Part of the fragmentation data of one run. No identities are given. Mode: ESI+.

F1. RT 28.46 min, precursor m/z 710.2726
- (184.0062 25%)
- (355.0077 41%)
- (371.0906 100%)
- (445.1743 61%)
- (447.4355 21%)
- (492.6510 23%)
- (525.3876 34%)
- (586.6125 22%)
- (593.2084 36%)
- (599.2339 21%)
- (615.0294 24%)
- (620.6705 22%)
- (623.5922 21%)
- (629.7449 29%)
- (634.5509 24%)
- (647.6697 49%)
- (650.5784 55%)
- (654.5156 32%)
- (665.2144 95%)
- (691.7247 56%)
- (692.4913 60%)
- (701.4993 22%)

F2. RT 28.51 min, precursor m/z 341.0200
- (83.0930 17%)
- (85.0896 10%)
- (95.1096 26%)
- (97.1106 31%)
- (113.1044 5%)
- (123.1456 14%)
- (125.1051 7%)
- (137.0652 17%)
- (193.2124 6%)
- (203.1634 5%)
- (249.2979 16%)
- (267.2358 54%)
- (283.1320 5%)
- (285.2932 100%)
- (295.3268 8%)
- (296.2241 8%)
- (299.3029 7%)
- (305.3167 6%)
- (322.2800 15%)
- (323.2578 35%)
- (324.9995 49%)
- (326.0229 24%)

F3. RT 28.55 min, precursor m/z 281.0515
- (254.9622 1%)
- (265.0199 22%)
- (266.9991 5%)
- (281.0514 100%)

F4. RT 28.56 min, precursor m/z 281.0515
- (105.0157 9%)
- (123.0752 4%)
- (149.1853 8%)
- (153.0464 5%)
- (165.1435 6%)
- (185.1104 4%)
- (193.1044 7%)
- (205.1510 7%)
- (207.0905 10%)
- (221.1124 23%)
- (223.0773 27%)
- (225.2802 6%)
- (235.1693 11%)
- (239.0338 26%)
- (245.2628 21%)
- (253.2669 8%)
- (263.1880 100%)
- (264.2716 9%)

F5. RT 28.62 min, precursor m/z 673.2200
- (184.0789 21%)
- (310.2466 18%)
- (399.2400 21%)
- (400.2114 20%)
- (487.5228 15%)
- (493.2953 19%)
- (525.1002 19%)
- (531.7579 16%)
- (543.3674 18%)
- (545.6524 15%)
- (552.4704 21%)
- (559.4050 16%)
- (568.0148 17%)
- (573.4611 17%)
- (574.6981 18%)
- (578.2184 34%)
- (613.3629 62%)
- (615.4822 37%)
- (637.9278 16%)
- (654.6913 77%)
- (655.5291 100%)
- (656.4562 48%)

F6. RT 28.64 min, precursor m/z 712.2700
- (225.0085 22%)
- (291.3185 25%)
- (311.2625 23%)
- (355.0767 22%)
- (371.0959 83%)
- (373.1008 30%)
- (439.5213 66%)
- (505.5436 26%)
- (527.4476 36%)
- (571.5599 73%)
- (595.1237 55%)
- (600.2942 22%)
- (614.5469 44%)
- (616.9587 27%)
- (620.9078 22%)
- (625.2724 42%)
- (649.5631 62%)
- (653.5045 68%)
- (667.4775 40%)
- (693.7013 32%)
- (694.6324 100%)
- (695.6572 24%)

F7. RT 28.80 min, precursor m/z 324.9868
- (109.1419 10%)
- (123.1299 4%)
- (127.0259 5%)
- (139.0990 5%)
- (151.1111 7%)
- (179.1599 6%)
- (180.9138 4%)
- (191.1505 5%)
- (215.1784 4%)
- (219.1905 5%)
- (265.1486 11%)
- (267.0988 17%)
- (279.2640 19%)
- (280.1852 17%)
- (281.1712 7%)
- (283.2986 5%)
- (284.1350 6%)
- (289.2426 21%)
- (306.3189 21%)
- (307.1985 100%)
- (308.2039 16%)
- (310.1685 5%)

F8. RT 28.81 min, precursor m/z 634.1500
- (616.4792 68%)
- (617.4664 100%)

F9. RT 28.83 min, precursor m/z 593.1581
- (181.0167 8%)
- (194.9921 21%)
- (281.2185 7%)
- (311.1602 8%)
- (354.9864 100%)
- (355.8135 7%)
- (371.1045 9%)
- (399.2138 13%)
- (461.4413 11%)
- (487.4728 7%)
- (505.3434 10%)
- (506.1569 8%)
- (519.2220 8%)
- (533.1926 34%)
- (535.1580 27%)
- (547.5027 22%)
- (548.4674 27%)
- (557.3937 8%)
- (574.8209 35%)
- (575.5366 55%)
- (576.5308 27%)
- (577.2498 18%)

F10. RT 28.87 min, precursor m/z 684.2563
- (149.0450 30%)
- (167.0554 5%)
- (221.0846 43%)
- (223.0635 7%)
- (225.0430 28%)
- (239.0950 17%)
- (281.0516 15%)
- (285.0100 24%)
- (295.1031 4%)
- (299.0616 15%)
- (341.0183 72%)
- (355.0702 60%)
- (359.0291 100%)
- (400.9858 10%)
- (418.9951 5%)
- (429.0889 36%)

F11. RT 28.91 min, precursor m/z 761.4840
- (183.9777 31%)
- (185.0311 8%)
- (203.1883 4%)
- (219.1253 100%)
- (431.1818 4%)
- (504.2404 5%)
- (506.2162 6%)
- (576.4796 17%)
- (620.4703 8%)
- (632.2551 7%)
- (688.4336 14%)
- (743.5679 19%)
- (744.4899 21%)

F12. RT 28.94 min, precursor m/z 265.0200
- (127.0837 8%)
- (135.1533 10%)
- (137.0788 4%)
- (149.0740 5%)
- (153.1880 7%)
- (165.1830 9%)
- (177.0952 10%)
- (195.1631 7%)
- (206.1810 4%)
- (209.1967 7%)
- (219.2194 4%)
- (223.2131 14%)
- (229.1529 11%)
- (237.2012 5%)
- (247.2197 100%)
- (247.9876 7%)

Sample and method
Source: Mus musculus
Instrument: LTQ Orbitrap Velos
Study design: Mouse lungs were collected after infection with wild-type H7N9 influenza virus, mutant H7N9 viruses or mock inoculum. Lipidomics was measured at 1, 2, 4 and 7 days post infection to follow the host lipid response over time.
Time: 1 days
Material: lung
Method: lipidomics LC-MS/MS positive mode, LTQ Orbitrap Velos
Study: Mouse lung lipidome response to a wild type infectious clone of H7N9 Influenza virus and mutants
